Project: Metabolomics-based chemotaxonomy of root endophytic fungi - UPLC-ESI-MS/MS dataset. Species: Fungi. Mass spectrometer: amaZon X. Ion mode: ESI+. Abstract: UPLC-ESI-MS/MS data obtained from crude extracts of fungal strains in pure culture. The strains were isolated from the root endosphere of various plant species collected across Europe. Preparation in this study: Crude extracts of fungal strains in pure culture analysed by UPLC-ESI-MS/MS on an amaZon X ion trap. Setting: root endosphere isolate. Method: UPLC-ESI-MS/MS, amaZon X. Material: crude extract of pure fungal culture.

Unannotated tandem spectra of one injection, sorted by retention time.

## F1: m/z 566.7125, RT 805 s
INTENSE [over 50%]: 341.345 387.295 | MODERATE [10 to 50%]: 342.345 387.742 388.228 388.737 | FAINT [up to 10%]: 385.838 386.327 389.228 415.208 507.231

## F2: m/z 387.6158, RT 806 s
INTENSE [over 50%]: 341.323 | MODERATE [10 to 50%]: 254.110 342.309 | FAINT [up to 10%]: 123.152 233.025 240.988 242.977 247.048 255.131 267.245

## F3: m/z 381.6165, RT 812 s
INTENSE [over 50%]: 229.178 280.179 | MODERATE [10 to 50%]: 115.147 194.928 336.174 339.272 341.208 364.022

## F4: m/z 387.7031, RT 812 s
INTENSE [over 50%]: 341.314 | MODERATE [10 to 50%]: 240.974 254.139 342.280 | FAINT [up to 10%]: 111.106 232.995 242.978 247.002 249.130 255.071 267.165 343.217 359.067

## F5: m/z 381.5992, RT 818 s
INTENSE [over 50%]: 339.107 362.354 | MODERATE [10 to 50%]: 152.867 284.285 340.249 343.053 348.991 350.324 352.354 354.085 362.898 363.329 364.313 366.663

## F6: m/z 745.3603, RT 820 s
INTENSE [over 50%]: 742.434 742.932 743.450 | MODERATE [10 to 50%]: 387.167 561.318 565.993 566.369 601.329 697.331 699.348 701.552 720.418 727.364 734.964

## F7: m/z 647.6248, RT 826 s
INTENSE [over 50%]: 441.259 | MODERATE [10 to 50%]: 235.014 329.205 347.160 385.218 442.252 591.328 592.326 | FAINT [up to 10%]: 291.050 386.186 479.277 535.317 613.372 645.417

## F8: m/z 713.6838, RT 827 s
INTENSE [over 50%]: 689.440 689.908 690.373 690.891 | MODERATE [10 to 50%]: 660.388 660.915 661.407 691.429 696.239 711.276 | FAINT [up to 10%]: 599.361 632.361 661.967 695.416

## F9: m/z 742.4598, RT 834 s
INTENSE [over 50%]: 719.481 719.945 | MODERATE [10 to 50%]: 690.449 690.935 720.406 | FAINT [up to 10%]: 311.333 661.402 661.902 691.412 718.538 718.990 720.907 742.456

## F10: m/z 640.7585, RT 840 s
INTENSE [over 50%]: 283.287 | MODERATE [10 to 50%]: 196.152 284.260 311.318 | FAINT [up to 10%]: 214.114 255.191 312.236 349.180 497.423 527.253 594.292 603.451 623.375 638.520

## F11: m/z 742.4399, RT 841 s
INTENSE [over 50%]: 718.478 718.927 719.426 719.910 | MODERATE [10 to 50%]: 509.336 689.459 689.939 690.394 690.896 720.414 | FAINT [up to 10%]: 457.377 463.218 691.334 720.891

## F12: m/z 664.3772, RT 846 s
INTENSE [over 50%]: 551.272 607.263 662.346 | MODERATE [10 to 50%]: 495.278 550.303 552.288 608.366 | FAINT [up to 10%]: 549.167 557.258 603.475 609.295 647.933 653.285 653.867

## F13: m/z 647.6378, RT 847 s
INTENSE [over 50%]: 441.248 | MODERATE [10 to 50%]: 347.137 385.231 442.288 591.317 592.353 | FAINT [up to 10%]: 235.063 291.102 329.149 386.251 423.215 535.275 625.736 645.417

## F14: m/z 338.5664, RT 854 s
INTENSE [over 50%]: 303.307 321.293 | MODERATE [10 to 50%]: 149.123 177.151 304.283 322.351 | FAINT [up to 10%]: 135.138 151.187 191.182 226.127 237.197 247.284 254.225 282.243

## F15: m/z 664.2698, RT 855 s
INTENSE [over 50%]: 607.323 662.321 | MODERATE [10 to 50%]: 495.235 549.274 550.221 551.252 552.285 608.344 | FAINT [up to 10%]: 309.286 311.288 336.203 553.255 609.281 628.407

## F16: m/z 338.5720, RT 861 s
INTENSE [over 50%]: 303.285 321.304 | MODERATE [10 to 50%]: 135.139 149.121 163.181 177.157 304.315 322.299 | FAINT [up to 10%]: 191.135 205.192 207.234 226.206 254.184 268.266

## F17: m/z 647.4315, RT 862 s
INTENSE [over 50%]: 441.258 527.370 645.407 | MODERATE [10 to 50%]: 347.196 385.222 386.216 442.255 528.369 567.362 591.315 592.365 | FAINT [up to 10%]: 291.078 329.174 529.297

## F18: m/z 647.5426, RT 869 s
INTENSE [over 50%]: 513.293 527.372 | MODERATE [10 to 50%]: 419.203 441.254 489.220 514.299 528.372 567.370 591.369 643.407 644.530 645.318 | FAINT [up to 10%]: 263.134 529.338

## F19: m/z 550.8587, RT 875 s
INTENSE [over 50%]: 227.180 | MODERATE [10 to 50%]: 228.177 299.339 505.219 505.424 531.458 532.432 534.404 535.369 | FAINT [up to 10%]: 270.135 296.316 337.145 465.283 506.234

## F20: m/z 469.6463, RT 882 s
INTENSE [over 50%]: 270.095 300.147 436.259 450.482 451.234 | MODERATE [10 to 50%]: 155.173 270.333 271.284 286.866 312.022 333.053 366.433 452.382 453.278

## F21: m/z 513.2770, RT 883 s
INTENSE [over 50%]: 511.359 | MODERATE [10 to 50%]: 271.111 273.154 | FAINT [up to 10%]: 256.241 283.250 299.160 311.278 353.147 397.357 436.452 469.453 496.194

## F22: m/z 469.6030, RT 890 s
INTENSE [over 50%]: 467.335 | MODERATE [10 to 50%]: 229.219 230.239 283.113 324.259 365.110 381.235 450.254 450.866 451.329 467.534 | FAINT [up to 10%]: 268.178 325.313 450.526

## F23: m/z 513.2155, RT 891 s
INTENSE [over 50%]: 470.265 471.274 511.344 | MODERATE [10 to 50%]: 256.267 271.212 273.122 283.186 325.302 327.157 469.350 472.232 473.222 491.052 491.732

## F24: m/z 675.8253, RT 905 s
INTENSE [over 50%]: 389.102 541.279 | MODERATE [10 to 50%]: 354.053 390.199 402.210 419.103 542.274 564.317 646.329 657.348 658.328 673.386 | FAINT [up to 10%]: 463.329 522.116

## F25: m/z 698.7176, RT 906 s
INTENSE [over 50%]: 385.296 501.293 519.342 653.329 | MODERATE [10 to 50%]: 502.308 520.259 654.268 | FAINT [up to 10%]: 383.211 386.255 503.337 517.412 533.257 652.726 697.158

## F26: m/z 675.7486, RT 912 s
INTENSE [over 50%]: 673.422 | MODERATE [10 to 50%]: 336.207 350.169 433.246 563.284 672.720 673.058 | FAINT [up to 10%]: 337.150 419.182 434.287 541.341 549.270 657.371 673.718

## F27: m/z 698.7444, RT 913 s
INTENSE [over 50%]: 653.346 654.257 | MODERATE [10 to 50%]: 385.322 501.338 502.362 519.311 696.689 | FAINT [up to 10%]: 386.273 520.247 635.293 636.319 682.092 692.362 693.389

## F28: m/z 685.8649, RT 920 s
INTENSE [over 50%]: 552.209 552.645 608.147 619.182 640.157 669.831 | MODERATE [10 to 50%]: 617.803 638.585 639.780 640.338 641.148 666.335 675.648 682.901

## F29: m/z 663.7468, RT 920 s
INTENSE [over 50%]: 551.263 607.343 | MODERATE [10 to 50%]: 495.258 552.291 608.279 | FAINT [up to 10%]: 496.255 553.328 607.801 609.289

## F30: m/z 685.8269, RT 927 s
INTENSE [over 50%]: 474.678 620.116 640.086 641.875 649.116 649.309 677.866 | MODERATE [10 to 50%]: 214.146 549.365 557.304 640.259 668.365 | FAINT [up to 10%]: 624.204

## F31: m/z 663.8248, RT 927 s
INTENSE [over 50%]: 551.295 607.331 | MODERATE [10 to 50%]: 495.220 552.306 608.303 | FAINT [up to 10%]: 496.273 553.305 609.344

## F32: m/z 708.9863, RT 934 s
INTENSE [over 50%]: 663.398 | MODERATE [10 to 50%]: 607.307 664.358 | FAINT [up to 10%]: 608.304 609.358 665.423

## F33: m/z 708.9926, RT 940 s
INTENSE [over 50%]: 663.381 | MODERATE [10 to 50%]: 607.352 608.366 663.632 664.339 | FAINT [up to 10%]: 665.379

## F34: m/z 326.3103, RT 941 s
INTENSE [over 50%]: 186.235 | MODERATE [10 to 50%]: 184.235 | FAINT [up to 10%]: 226.006 239.153 303.050

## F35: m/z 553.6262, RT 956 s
INTENSE [over 50%]: 313.122 | MODERATE [10 to 50%]: 298.313 311.259 314.101 327.148 534.433 535.410 | FAINT [up to 10%]: 270.286 283.288 315.103 340.176 396.306 536.301 551.535

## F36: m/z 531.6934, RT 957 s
INTENSE [over 50%]: 195.054 349.110 359.222 | MODERATE [10 to 50%]: 251.049 252.009 253.152 331.088 345.158 485.156 487.298 512.991 513.324 514.431 515.400

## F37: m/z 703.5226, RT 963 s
INTENSE [over 50%]: 389.133 419.189 569.339 | MODERATE [10 to 50%]: 285.088 390.159 420.101 570.388 672.322 673.342 685.443 686.428 696.982 701.121 701.463

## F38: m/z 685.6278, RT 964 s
INTENSE [over 50%]: 640.298 | MODERATE [10 to 50%]: 196.105 641.306 671.394 681.395 682.425 682.720 683.086 683.401 | FAINT [up to 10%]: 527.268 627.310 672.059 672.419 681.824

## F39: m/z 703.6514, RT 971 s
INTENSE [over 50%]: 697.450 701.432 | MODERATE [10 to 50%]: 389.177 569.301 685.282 686.073 686.399 686.685 696.381 696.725 697.097 699.412 701.708 702.039

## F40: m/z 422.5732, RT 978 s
INTENSE [over 50%]: 134.128 336.270 | MODERATE [10 to 50%]: 148.102 195.101 296.265 322.275 337.254 338.265 350.314 | FAINT [up to 10%]: 135.112 182.112 260.258 274.294 351.296

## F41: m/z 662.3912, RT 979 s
INTENSE [over 50%]: 336.171 549.246 607.333 | MODERATE [10 to 50%]: 337.162 354.174 449.235 495.291 550.173 551.304 657.356 657.695 | FAINT [up to 10%]: 218.113 481.275 550.328

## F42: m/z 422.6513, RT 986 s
INTENSE [over 50%]: 134.148 336.274 | MODERATE [10 to 50%]: 148.117 296.161 337.257 350.236 | FAINT [up to 10%]: 195.011 322.227 338.267 351.258 377.265

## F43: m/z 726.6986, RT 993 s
INTENSE [over 50%]: 681.381 | MODERATE [10 to 50%]: 682.378 | FAINT [up to 10%]: 413.328 543.241 561.272 562.265 663.421 677.355 720.907 721.121 721.453 724.389 724.963

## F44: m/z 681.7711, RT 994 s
INTENSE [over 50%]: 415.183 543.274 677.011 679.503 | MODERATE [10 to 50%]: 511.372 561.366 597.285 598.298 642.362 663.153 663.445 674.642 677.445 680.252

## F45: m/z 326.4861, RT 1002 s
INTENSE [over 50%]: 186.240 | MODERATE [10 to 50%]: 187.238

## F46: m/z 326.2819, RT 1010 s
INTENSE [over 50%]: 186.240 | FAINT [up to 10%]: 184.233

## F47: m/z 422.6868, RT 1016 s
INTENSE [over 50%]: 336.258 | MODERATE [10 to 50%]: 148.149 322.252 337.223 350.258 | FAINT [up to 10%]: 134.114 195.099 323.331 338.178 351.304 364.226 377.074 377.292 378.222

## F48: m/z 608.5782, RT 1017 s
INTENSE [over 50%]: 355.016 | MODERATE [10 to 50%]: 312.182 493.554 495.277 496.178 519.427 540.022 551.312 554.098 562.346 589.141 590.485 591.238 591.714

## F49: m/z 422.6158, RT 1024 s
INTENSE [over 50%]: 336.235 | MODERATE [10 to 50%]: 195.120 337.266 350.322 377.022 377.259 | FAINT [up to 10%]: 134.088 148.169 296.290 322.318 323.246 351.271 364.210 405.264

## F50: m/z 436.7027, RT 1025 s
INTENSE [over 50%]: 350.304 | MODERATE [10 to 50%]: 134.145 148.132 195.051 336.254 337.242 351.293 418.364 | FAINT [up to 10%]: 310.224 322.229 338.421 352.267 364.298 391.090

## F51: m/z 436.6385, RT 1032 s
INTENSE [over 50%]: 336.258 350.270 | MODERATE [10 to 50%]: 134.131 148.137 195.096 337.255 351.258 391.170 | FAINT [up to 10%]: 322.263 352.287 364.250 365.274 392.238 418.398

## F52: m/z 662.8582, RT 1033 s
INTENSE [over 50%]: 336.150 549.242 607.317 | MODERATE [10 to 50%]: 337.147 449.259 550.260 551.278 552.259 608.292 | FAINT [up to 10%]: 218.115 354.146 435.084 450.237 495.238

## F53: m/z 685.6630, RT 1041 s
INTENSE [over 50%]: 640.279 | MODERATE [10 to 50%]: 641.309 683.448 | FAINT [up to 10%]: 427.196 429.006 445.193 527.244 666.297 666.667 667.669 670.829 671.076 681.384 683.049

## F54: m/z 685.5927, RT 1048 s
INTENSE [over 50%]: 429.002 640.279 | MODERATE [10 to 50%]: 354.970 430.010 639.943 641.326 666.616 667.624 670.686 671.090 675.184 683.421 | FAINT [up to 10%]: 636.428 681.426

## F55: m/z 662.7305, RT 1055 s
INTENSE [over 50%]: 336.178 549.266 551.294 607.309 | MODERATE [10 to 50%]: 218.112 337.168 449.213 495.274 550.264 552.264 608.402 | FAINT [up to 10%]: 354.163 496.353 593.471

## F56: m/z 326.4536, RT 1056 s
INTENSE [over 50%]: 186.209 | MODERATE [10 to 50%]: 184.236 187.206 | FAINT [up to 10%]: 225.085 232.886 283.279 304.372 324.289

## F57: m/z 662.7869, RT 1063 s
INTENSE [over 50%]: 336.178 549.259 551.277 607.283 | MODERATE [10 to 50%]: 218.138 337.130 449.273 495.231 550.242 552.320 608.332 | FAINT [up to 10%]: 450.229 593.408 647.332

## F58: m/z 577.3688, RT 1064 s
INTENSE [over 50%]: 575.361 | MODERATE [10 to 50%]: 265.176 296.362 297.353 314.382 534.601 556.064 558.310 558.556 559.578 | FAINT [up to 10%]: 531.210 559.347 561.401 570.800

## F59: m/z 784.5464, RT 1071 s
INTENSE [over 50%]: 599.463 737.206 741.242 742.273 752.829 758.550 763.476 764.360 765.249 765.626 766.938 768.491 779.667 781.561

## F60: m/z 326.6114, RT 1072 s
INTENSE [over 50%]: 186.231 | MODERATE [10 to 50%]: 187.214 232.991 | FAINT [up to 10%]: 215.240 234.926 241.238 284.016 292.681 297.111 301.920 302.718 304.888 305.979 307.073
